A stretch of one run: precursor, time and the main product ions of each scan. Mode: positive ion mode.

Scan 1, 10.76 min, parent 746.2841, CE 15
over 70%: m/z 746.2897
30 to 70%: m/z 607.3875; 651.3912; 692.9142; 720.4681; 720.6603; 727.6969; 738.4775
10 to 30%: m/z 320.8731; 495.9356; 617.8723; 637.3941; 716.6008; 726.1462; 734.1185; 736.7877; 737.1301; 739.3522

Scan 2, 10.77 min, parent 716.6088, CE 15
over 70%: m/z 716.6086
30 to 70%: m/z 706.7794
10 to 30%: m/z 435.6709; 496.4554; 544.6832; 569.7054; 601.8761; 630.7231; 659.1611; 670.0804; 672.5069; 674.7510; 681.9537; 684.9190; 689.5983; 702.0267; 710.7395; 715.0611

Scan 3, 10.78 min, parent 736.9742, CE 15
over 70%: m/z 421.9245; 523.5758; 615.3914; 635.1428; 639.5557; 651.4000; 691.8319; 714.4539; 716.6076; 731.9432
30 to 70%: m/z 156.0958; 546.4989; 643.3104; 699.2845; 701.2556; 709.0543; 722.0380; 726.6688

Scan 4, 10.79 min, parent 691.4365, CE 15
over 70%: m/z 691.4353
10 to 30%: m/z 89.0608; 436.2686; 461.2818; 499.5047; 505.8110; 511.5683; 526.3237; 530.3242; 646.6630; 660.5679; 661.4228; 661.6519; 667.6124; 682.2628; 682.3608; 688.6207; 689.7678

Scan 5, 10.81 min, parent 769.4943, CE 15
over 70%: m/z 769.4858
30 to 70%: m/z 513.3284; 704.9281; 715.4544; 738.2672; 738.6300; 748.4746; 751.3747; 751.8132; 755.5913; 755.8848; 762.4725; 762.8051; 763.5186
10 to 30%: m/z 615.3823; 704.6997; 726.9593; 734.7933

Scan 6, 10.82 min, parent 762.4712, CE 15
over 70%: m/z 762.4647
30 to 70%: m/z 302.8561; 472.9391; 488.3189; 513.9836; 638.8932; 682.5954; 691.0791; 709.3653; 727.1126; 729.6971; 732.6572; 745.8187; 746.0874; 747.0907; 749.8719; 750.0713; 750.2836

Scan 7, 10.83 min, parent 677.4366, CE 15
over 70%: m/z 644.3971; 665.5734; 677.4382
30 to 70%: m/z 387.2284; 420.5037; 446.0690; 462.0815; 462.2073; 504.6992; 522.3260; 617.2220; 626.0633; 650.5539; 650.9808; 658.0710; 665.9070; 666.0753; 675.7668

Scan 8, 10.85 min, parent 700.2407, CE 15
over 70%: m/z 700.2411
30 to 70%: m/z 451.2713; 560.6671; 594.9762; 603.0400; 619.3741; 636.5961; 637.8006; 652.3984; 680.2812; 680.4166; 682.4362; 685.0021; 685.4197; 691.6967
10 to 30%: m/z 281.8573; 614.9824; 618.6349

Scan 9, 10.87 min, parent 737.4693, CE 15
over 70%: m/z 654.3981; 707.1142; 737.4642
30 to 70%: m/z 409.2100; 489.8898; 547.3337; 574.9415; 617.8824; 624.6395; 677.6480; 685.1273; 696.0602; 701.1875; 709.4238; 709.4576; 711.7656; 728.1529; 733.8917

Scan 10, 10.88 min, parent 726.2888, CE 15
over 70%: m/z 502.3075; 659.0264; 678.9201; 703.1454; 711.2105; 711.9512; 712.4371; 717.8691; 726.2911
30 to 70%: m/z 453.5304; 533.3293; 570.4591; 697.0947; 701.4164; 711.8522; 715.4555; 716.7809; 716.7949

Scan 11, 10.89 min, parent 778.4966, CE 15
over 70%: m/z 778.4877
30 to 70%: m/z 597.4819; 598.4831; 658.3996; 722.4846; 762.5986; 767.6759
10 to 30%: m/z 487.0330; 525.3041; 526.8116; 575.4984; 715.8297; 721.4666; 748.4710; 755.4724; 756.8896; 767.2961; 772.7303

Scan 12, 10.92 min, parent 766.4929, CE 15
over 70%: m/z 428.5175; 600.6709; 753.2979; 755.6363
30 to 70%: m/z 562.9462; 612.7183; 688.4509; 720.4627; 734.2805; 735.6649; 752.4724; 752.8620; 752.9824; 755.4595; 756.6186; 758.1401; 763.1573; 764.2070

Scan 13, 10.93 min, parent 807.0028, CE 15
over 70%: m/z 635.7441; 717.4094; 796.5222; 807.0140
30 to 70%: m/z 694.7640; 698.4413; 702.4487; 766.9012; 770.6807; 776.4915; 777.2916; 778.1422; 779.6461; 787.3217; 790.8970; 793.9136; 797.5087; 800.0949

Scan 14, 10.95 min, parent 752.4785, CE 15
over 70%: m/z 685.3972; 726.3205; 744.5878; 752.4802
30 to 70%: m/z 89.0618; 490.4925; 549.1008; 654.7341; 699.2905; 713.7657; 715.7413; 722.6584; 726.9653; 735.9261; 738.3337; 738.3699; 738.5787; 743.1343

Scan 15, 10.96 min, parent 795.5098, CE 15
over 70%: m/z 746.8876; 761.7620; 787.4973; 795.5089
30 to 70%: m/z 449.2878; 469.8928; 485.9626; 497.5618; 643.9651; 662.2997; 749.4750; 763.6426; 772.3249; 784.9681; 785.3157; 787.3742; 788.1909; 793.9454

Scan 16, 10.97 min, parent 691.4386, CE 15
over 70%: m/z 691.4391
30 to 70%: m/z 549.3352; 682.8163
10 to 30%: m/z 386.8502; 437.4749; 489.9695; 509.9865; 512.3053; 566.1041; 584.8613; 601.0518; 635.4125; 660.2557; 663.0790; 673.8381; 676.8217; 679.5173; 685.2255

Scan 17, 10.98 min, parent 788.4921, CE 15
over 70%: m/z 788.5023
10 to 30%: m/z 707.0331; 723.8463; 743.5764; 758.2965; 758.6406; 761.6753; 770.2727; 777.4895
up to 10%: m/z 641.4066; 704.8788; 720.1786; 752.6360; 762.1179; 763.9713; 776.8607; 780.3077; 783.8017

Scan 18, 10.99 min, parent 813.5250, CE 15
over 70%: m/z 89.0603; 457.1369; 498.1169; 692.2760; 752.7525; 778.6760; 784.6447; 785.8816; 799.5071; 802.4897; 804.2945; 806.4761; 813.5256
30 to 70%: m/z 637.1511; 734.6283; 739.6186; 804.6738; 811.6949

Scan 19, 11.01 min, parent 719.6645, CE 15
over 70%: m/z 347.8814; 472.1268; 621.6364; 624.0989; 627.9673; 688.7176; 692.4299; 692.4500; 697.4282; 698.8660; 699.6092; 701.4608; 716.9666
30 to 70%: m/z 502.4878; 578.3582; 678.2599; 704.2548; 713.1016

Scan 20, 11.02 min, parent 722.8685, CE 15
over 70%: m/z 491.8167; 605.8079; 677.2626; 718.7153
30 to 70%: m/z 471.2859; 514.9872; 577.1149; 608.5703; 673.6270; 684.6127; 686.9271; 688.4327; 700.7156; 704.7433; 712.2438; 712.2638; 714.1036; 714.2851

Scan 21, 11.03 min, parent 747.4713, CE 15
over 70%: m/z 747.4670
30 to 70%: m/z 526.3354; 539.8433; 591.8519; 604.7732; 621.1368; 653.1964; 682.4251; 689.1831; 696.8629; 704.9360; 728.1664; 732.4642; 733.7569; 734.2729; 735.9659; 738.7380; 745.7009

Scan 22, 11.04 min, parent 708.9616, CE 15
over 70%: m/z 418.2305; 436.9337; 487.2938; 531.1278; 538.0089; 644.3022; 665.2321; 694.0411; 694.6356; 697.9879; 702.5482
30 to 70%: m/z 392.9702; 489.3257; 551.4897; 591.9556; 672.6685; 701.5995; 707.2770

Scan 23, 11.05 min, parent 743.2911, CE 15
over 70%: m/z 714.0183
30 to 70%: m/z 448.9358; 500.3058; 533.3176; 553.0170; 562.3450; 674.7200; 675.1875; 677.5919; 716.6147; 719.2872; 722.6349; 733.8052; 734.4746; 740.0720; 741.2627; 741.5965; 741.6576

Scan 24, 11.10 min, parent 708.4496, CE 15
over 70%: m/z 443.2674; 698.8629
30 to 70%: m/z 266.1823; 394.7460; 450.8970; 503.3024; 606.3813; 627.7700; 654.4214; 670.2640; 677.4150; 684.7623; 686.5722; 695.4736; 698.3683; 698.7730; 699.4525; 700.4407

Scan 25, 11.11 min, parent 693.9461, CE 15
over 70%: m/z 574.5276; 644.9326; 657.4147; 692.2574
30 to 70%: m/z 426.0031; 435.7578; 451.2844; 508.0597; 588.0356; 596.3667; 613.2351; 644.3838; 653.4103; 670.4147; 671.9883; 672.2324; 684.9763; 685.6373

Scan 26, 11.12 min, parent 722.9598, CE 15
over 70%: m/z 541.7779; 585.3579; 618.1022; 625.9495; 682.2713; 694.5998; 709.6392; 714.6632
30 to 70%: m/z 482.4982; 587.3863; 601.0405; 660.4567; 664.0316; 694.3546; 705.5522; 708.6310; 708.8419; 708.9395

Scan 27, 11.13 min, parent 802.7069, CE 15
over 70%: m/z 802.7147
30 to 70%: m/z 788.4823
10 to 30%: m/z 289.7724; 484.6899; 685.8088; 714.1840; 723.7134; 748.9500; 772.4851; 779.5051; 781.5075; 787.3243; 787.9045; 788.9888; 790.4890; 791.3015; 794.0657; 796.0028

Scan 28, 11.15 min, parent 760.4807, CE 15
over 70%: m/z 184.0751; 729.6136; 731.6933; 742.3736; 760.4734
30 to 70%: m/z 184.0713; 524.7368; 536.4819; 583.4142; 652.9310; 713.1625; 714.2443; 734.0695; 738.4571; 741.2148; 742.8893; 747.8018; 747.8247

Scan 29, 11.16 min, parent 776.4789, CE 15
over 70%: m/z 616.1857; 750.4760; 764.8837; 772.2323; 776.4738
30 to 70%: m/z 621.6640; 691.4155; 721.4544; 723.4391; 735.1600; 736.3354; 748.1437; 752.9883; 753.3103; 762.2991; 770.1448; 771.2024; 772.0451

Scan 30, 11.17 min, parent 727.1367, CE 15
over 70%: m/z 547.4034; 571.3643; 649.1044; 670.5842; 703.4434; 715.2548; 719.5977
30 to 70%: m/z 397.0353; 446.2762; 534.6060; 588.5947; 616.8531; 667.4019; 687.0514; 707.0102; 712.2556; 721.5659; 727.1260

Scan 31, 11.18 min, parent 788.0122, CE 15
over 70%: m/z 431.6660; 643.3613; 769.0040; 773.4870
30 to 70%: m/z 431.2579; 456.5386; 458.0869; 529.0007; 583.3572; 628.9953; 721.0670; 743.2066; 755.5258; 758.1349; 758.2712; 765.3314; 774.8395; 776.6857

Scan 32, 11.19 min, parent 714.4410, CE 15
over 70%: m/z 714.4490
30 to 70%: m/z 583.5207; 702.1080
10 to 30%: m/z 142.8340; 372.7282; 378.8893; 467.2873; 543.1543; 562.8270; 597.1046; 647.4035; 661.2524; 674.2750; 684.1907; 687.2635; 690.2914; 702.8207; 709.3653

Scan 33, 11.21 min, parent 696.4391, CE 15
over 70%: m/z 687.2659
30 to 70%: m/z 493.2914; 537.5809; 542.3259; 572.3465; 621.1974; 648.4095; 656.1325; 665.4024; 667.9155; 670.6287; 674.9828; 678.5198; 682.6328; 685.0488; 686.4244; 688.5508; 692.3384

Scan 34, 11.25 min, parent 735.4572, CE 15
over 70%: m/z 735.4538
30 to 70%: m/z 704.0025; 722.5157
10 to 30%: m/z 467.3026; 519.3091; 526.8146; 596.1232; 629.0463; 650.8715; 660.7104; 678.8483; 710.5588; 712.1970; 719.7349; 723.6516; 723.7864; 727.8685; 729.2886

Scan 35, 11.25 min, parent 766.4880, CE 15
over 70%: m/z 766.4918
30 to 70%: m/z 545.6640; 585.8605; 634.0973; 706.7539; 738.6951; 752.8871; 755.4764
10 to 30%: m/z 273.1904; 444.7870; 495.2924; 548.3389; 694.3024; 703.6490; 727.4776; 738.7989; 740.7131; 745.6446

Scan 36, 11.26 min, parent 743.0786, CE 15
over 70%: m/z 599.6266; 730.1562; 733.6382
30 to 70%: m/z 411.9077; 563.5875; 593.3771; 603.7275; 638.7215; 670.2795; 704.1158; 715.7183; 716.4536; 719.9460; 726.2888; 727.0535; 733.7986; 736.4060; 741.4537

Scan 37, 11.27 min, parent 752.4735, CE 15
over 70%: m/z 752.4789
30 to 70%: m/z 480.7351; 731.9506
10 to 30%: m/z 418.2614; 469.9517; 546.5273; 562.8424; 604.7672; 630.4045; 672.8848; 686.6954; 697.2341; 712.7746; 729.1119; 736.6027; 737.7117; 740.0818; 741.0633

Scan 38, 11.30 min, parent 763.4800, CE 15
over 70%: m/z 749.5118; 753.3391
30 to 70%: m/z 89.0587; 447.9313; 638.9060; 657.7812; 682.4410; 688.6390; 709.7455; 714.6721; 722.9692; 725.9576; 726.3671; 729.3381; 730.4373; 751.3138; 752.4818; 756.3723

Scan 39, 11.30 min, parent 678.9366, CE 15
over 70%: m/z 523.6000; 525.5881; 592.8557; 606.5656; 612.3396; 668.3972; 671.7217; 676.7324
30 to 70%: m/z 187.1132; 296.9943; 508.5611; 546.6821; 549.0848; 567.3727; 610.9611; 612.7061; 668.0201; 677.4210

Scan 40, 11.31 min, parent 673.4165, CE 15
over 70%: m/z 661.6491
30 to 70%: m/z 574.6089; 649.4556; 663.0859
10 to 30%: m/z 473.9713; 482.2152; 566.6929; 611.2367; 642.3991; 645.1910; 648.4092; 651.5574; 656.6049; 662.5834; 662.9257; 663.8375; 673.4065; 673.4199

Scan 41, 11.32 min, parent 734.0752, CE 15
over 70%: m/z 89.0611; 394.0379; 452.2882; 495.1383; 527.0715; 657.6635; 677.4380; 684.1068; 707.4370; 709.0438; 711.4489; 717.4207; 727.5367; 727.8196
30 to 70%: m/z 616.6970; 643.4069; 709.5863; 710.1346

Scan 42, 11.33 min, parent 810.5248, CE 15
over 70%: m/z 246.1541; 605.6271; 753.7301; 766.4860; 776.4780; 796.2614; 798.5067; 800.6207; 808.9995; 810.5199
30 to 70%: m/z 540.1492; 693.4387; 753.2292; 767.9056; 775.0048; 782.1567; 797.1743; 807.6370

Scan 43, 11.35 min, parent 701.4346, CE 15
over 70%: m/z 678.3314; 683.9270; 687.2640; 701.4359
30 to 70%: m/z 119.8899; 416.2596; 490.2916; 500.3005; 524.6516; 547.4955; 625.7139; 635.0766; 670.2501; 672.8906; 677.7525; 692.7627; 693.0020; 693.6872

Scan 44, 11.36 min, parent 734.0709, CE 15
over 70%: m/z 615.9792; 673.6265; 723.1536; 724.1157; 727.5543
30 to 70%: m/z 442.3105; 471.0490; 620.3912; 646.3996; 648.0939; 681.4210; 684.7565; 706.9185; 715.0283; 722.3783; 723.2341; 725.1835; 729.2199

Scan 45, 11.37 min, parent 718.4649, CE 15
over 70%: m/z 400.8246; 684.4240; 692.4352; 706.0322; 706.7654
30 to 70%: m/z 430.2772; 507.3160; 651.4086; 653.2469; 662.4178; 681.4412; 692.0820; 692.0983; 694.2999; 700.8635; 701.6366; 707.1461; 709.9364

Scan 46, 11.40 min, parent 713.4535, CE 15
over 70%: m/z 528.2989; 613.5649; 689.0267; 711.7935
30 to 70%: m/z 354.2036; 445.4782; 546.9283; 563.9423; 624.7947; 647.4073; 649.0016; 649.4161; 656.0020; 669.5257; 680.6272; 687.2591; 701.4481; 710.9235

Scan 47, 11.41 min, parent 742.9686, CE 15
over 70%: m/z 657.4045; 714.2861; 734.1754; 742.9637
30 to 70%: m/z 493.3176; 554.5588; 574.5510; 627.3929; 659.1078; 664.7557; 675.1985; 693.2352; 701.2689; 722.2054; 727.4598; 730.0558; 737.6221; 741.4438

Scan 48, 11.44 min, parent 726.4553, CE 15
over 70%: m/z 717.4676; 719.1719; 721.3306; 726.4573
30 to 70%: m/z 194.1272; 493.2976; 510.9158; 568.3309; 603.1150; 621.7806; 628.8986; 689.2067; 689.5971; 695.4191; 709.3032; 713.2402; 715.1094; 721.4102

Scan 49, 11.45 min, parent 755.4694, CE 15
over 70%: m/z 184.0705; 755.4600
30 to 70%: m/z 243.8211; 491.5453; 533.4968; 583.3690; 590.8837; 653.3939; 659.4109; 664.9293; 667.1368; 687.7155; 688.6272; 746.3085; 746.8700; 749.5836; 751.6193; 752.4609

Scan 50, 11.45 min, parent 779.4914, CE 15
over 70%: m/z 651.8268; 767.4808; 770.1266; 774.2517; 779.4836
30 to 70%: m/z 481.8061; 538.6605; 570.1301; 647.3809; 657.3967; 683.1791; 691.2156; 723.8743; 731.4630; 753.6099; 764.4805; 768.2537; 770.1932

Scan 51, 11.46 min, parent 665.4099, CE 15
over 70%: m/z 430.7756; 639.2036; 657.6244
30 to 70%: m/z 271.1497; 419.2525; 426.7618; 490.9738; 541.5466; 547.6013; 563.3439; 572.7991; 584.6154; 613.5529; 621.8390; 653.0533; 655.4213; 656.6525; 665.4120

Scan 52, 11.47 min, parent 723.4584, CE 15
over 70%: m/z 723.4623
30 to 70%: m/z 417.4984; 498.1105; 503.3002; 509.5988; 580.6196; 620.3698; 701.5690; 702.1919; 711.1275; 711.4504; 714.7734; 714.8488; 717.2325; 720.4468
10 to 30%: m/z 464.9513; 684.1696; 711.4329

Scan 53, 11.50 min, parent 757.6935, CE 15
over 70%: m/z 184.0731; 751.4695
30 to 70%: m/z 133.0870; 558.4796; 598.5767; 601.5599; 678.5587; 691.9761; 725.1107; 725.8599; 731.5742; 733.4080; 741.1495; 743.5601; 743.6832; 744.7795; 750.9708; 755.7172

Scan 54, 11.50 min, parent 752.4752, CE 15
over 70%: m/z 752.4855
30 to 70%: m/z 185.1338; 515.3136; 534.3220; 712.1088; 712.6367; 717.1338; 728.6334; 750.1993
10 to 30%: m/z 451.6831; 503.3112; 530.6305; 573.2438; 617.3743; 698.1700; 735.4537; 741.8586; 747.2603

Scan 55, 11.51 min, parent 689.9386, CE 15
over 70%: m/z 502.7376
30 to 70%: m/z 387.2386; 532.3301; 533.9888; 540.3385; 563.0135; 641.5892; 643.6547; 645.4238; 647.3934; 655.7496; 662.7678; 675.4219; 676.9475; 677.2670; 681.9905; 686.2819; 687.9163

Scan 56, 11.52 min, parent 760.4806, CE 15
over 70%: m/z 750.8046
30 to 70%: m/z 184.0731; 356.8202; 489.5075; 507.5769; 606.9792; 716.4573; 734.6662; 736.0680; 736.4578; 739.2851; 739.4375; 739.6104; 746.8654; 750.0682; 750.2597; 750.6489; 760.4717

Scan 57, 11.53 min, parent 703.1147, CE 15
over 70%: m/z 397.4256; 549.5394; 666.9268; 682.4178
30 to 70%: m/z 133.0850; 437.5281; 630.5248; 641.7424; 648.3156; 651.5766; 653.6725; 672.4235; 678.8010; 679.7116; 685.2466; 693.2808; 699.4517; 700.4172

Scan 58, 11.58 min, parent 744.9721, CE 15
over 70%: m/z 89.0611; 430.2834; 569.4881; 684.4290; 691.6474; 698.2407; 711.4404; 716.4843; 724.5708; 725.4567; 734.3521; 738.2622
30 to 70%: m/z 596.7964; 660.9244; 672.6540; 722.4542; 728.4562; 738.5932

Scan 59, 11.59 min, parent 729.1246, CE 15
over 70%: m/z 395.4402; 702.7156
30 to 70%: m/z 186.1218; 415.0486; 495.3235; 521.6193; 527.9174; 603.2505; 623.8891; 674.8582; 676.6666; 680.4305; 686.1432; 697.0416; 700.2682; 709.3198; 718.0465; 718.9648

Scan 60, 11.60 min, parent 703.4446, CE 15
over 70%: m/z 641.7988; 666.7461; 680.4219; 686.6780; 694.4520
30 to 70%: m/z 196.2234; 273.1268; 405.2418; 423.2429; 442.8804; 469.9442; 592.8415; 597.5964; 665.4406; 667.9719; 691.6358; 691.9263; 697.0954

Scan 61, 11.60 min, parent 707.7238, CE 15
over 70%: m/z 495.2631
30 to 70%: m/z 439.2007; 495.2834; 551.3297; 607.3835; 663.4499
10 to 30%: m/z 437.6605; 476.2934; 486.0399; 503.3226; 518.8170; 530.9225; 584.1556; 585.5516; 627.8990; 664.4484; 665.4760; 683.4125

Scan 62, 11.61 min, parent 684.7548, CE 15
over 70%: m/z 490.0152; 684.7637
30 to 70%: m/z 89.0607; 213.9256; 416.6540; 464.5399; 476.0460; 535.7580; 570.3401; 599.3748; 611.3931; 615.6752; 637.0800; 637.3802; 672.5961; 673.1096
10 to 30%: m/z 460.2958; 516.7225

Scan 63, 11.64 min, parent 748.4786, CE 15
over 70%: m/z 626.7064; 748.4849
30 to 70%: m/z 218.1614; 594.0417; 647.4291; 665.6820; 683.6810; 695.5874; 699.2899; 721.7824; 726.1203; 734.4717; 735.1548; 737.8656; 738.5062; 741.3883; 742.8052; 744.0785

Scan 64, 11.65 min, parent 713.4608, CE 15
over 70%: m/z 186.1248; 416.0057; 434.7695; 504.8258; 681.6896; 705.7659
30 to 70%: m/z 329.1903; 408.7518; 482.3003; 573.9886; 577.3331; 606.9321; 664.2220; 669.8541; 680.4285; 693.1143; 705.4355; 706.6570

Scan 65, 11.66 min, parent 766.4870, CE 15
over 70%: m/z 519.1053; 570.3522; 606.1194; 671.2214; 738.6315; 741.2997
30 to 70%: m/z 431.2629; 499.8102; 659.3233; 689.6649; 708.4834; 713.5328; 739.4415; 749.3256; 755.0361; 757.4213; 764.1969; 766.4955

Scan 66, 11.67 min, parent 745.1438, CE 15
over 70%: m/z 512.3393; 615.5400
30 to 70%: m/z 416.2680; 522.0916; 527.3285; 532.0812; 596.7773; 599.3539; 614.3745; 642.3191; 664.6704; 665.0824; 676.9543; 713.9941; 716.8195; 731.2457; 732.6333; 734.6609

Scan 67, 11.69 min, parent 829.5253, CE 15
over 70%: m/z 829.5269
10 to 30%: m/z 331.0952
up to 10%: m/z 521.4172; 575.2960; 649.7645; 732.4462; 739.2415; 768.6594; 770.6664; 772.8183; 793.5594; 800.1077; 802.5258; 809.5026; 811.0439; 814.9043; 815.1915; 821.6470

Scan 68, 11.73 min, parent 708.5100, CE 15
over 70%: m/z 607.3882
30 to 70%: m/z 383.1410; 482.5368; 495.2652; 551.3356; 585.3641; 612.2495; 663.4532; 664.4488; 670.8314; 677.5726; 688.7167; 692.9141; 695.4308; 696.9397
10 to 30%: m/z 427.5154; 608.3928; 686.7990

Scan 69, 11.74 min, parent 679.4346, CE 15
over 70%: m/z 480.9720; 548.6791; 552.3302; 568.0205; 571.3718; 601.1706; 620.0441; 621.1540; 633.1675; 637.3705; 662.4362; 670.9062
30 to 70%: m/z 89.0616; 442.2582; 560.3462; 600.3785; 664.7670; 677.3961

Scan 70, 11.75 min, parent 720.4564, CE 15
over 70%: m/z 720.4578
30 to 70%: m/z 329.1963; 374.9682; 386.7552; 558.1509; 569.5414; 614.0709; 646.1682; 677.0057
10 to 30%: m/z 177.1168; 448.2625; 489.3045; 515.3177; 523.5731; 558.8360; 578.6875; 656.8048; 709.0450

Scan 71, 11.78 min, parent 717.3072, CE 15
over 70%: m/z 383.9810; 456.7756; 630.7842; 714.1245
30 to 70%: m/z 128.9730; 154.1740; 445.9352; 545.5351; 560.0895; 573.1190; 633.3823; 657.2682; 658.9126; 660.4408; 698.1871; 709.6086; 711.4628; 711.8471

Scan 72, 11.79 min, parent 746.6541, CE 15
over 70%: m/z 578.3417; 733.4553
30 to 70%: m/z 89.0581; 191.1246; 469.3039; 469.9720; 543.2302; 578.5283; 608.1160; 626.0565; 641.3812; 693.1830; 706.6188; 724.2018; 733.2834; 735.9432; 736.1765; 737.9521

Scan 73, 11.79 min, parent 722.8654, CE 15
over 70%: m/z 554.6696; 711.4993
30 to 70%: m/z 89.0592; 548.1953; 551.5596; 558.3717; 592.6882; 606.3085; 613.3735; 634.7203; 639.0463; 680.2369; 688.6964; 689.7621; 703.4739; 705.2256; 711.4425; 712.4476

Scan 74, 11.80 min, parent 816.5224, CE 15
over 70%: m/z 531.5646; 605.9850; 697.9223; 788.5015; 798.8431
30 to 70%: m/z 133.0864; 275.8954; 315.1777; 458.6865; 475.9400; 482.7897; 558.0947; 570.5912; 597.0334; 775.8442; 802.6893; 806.9228; 809.8991

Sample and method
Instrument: Waters SYNAPT G2-S
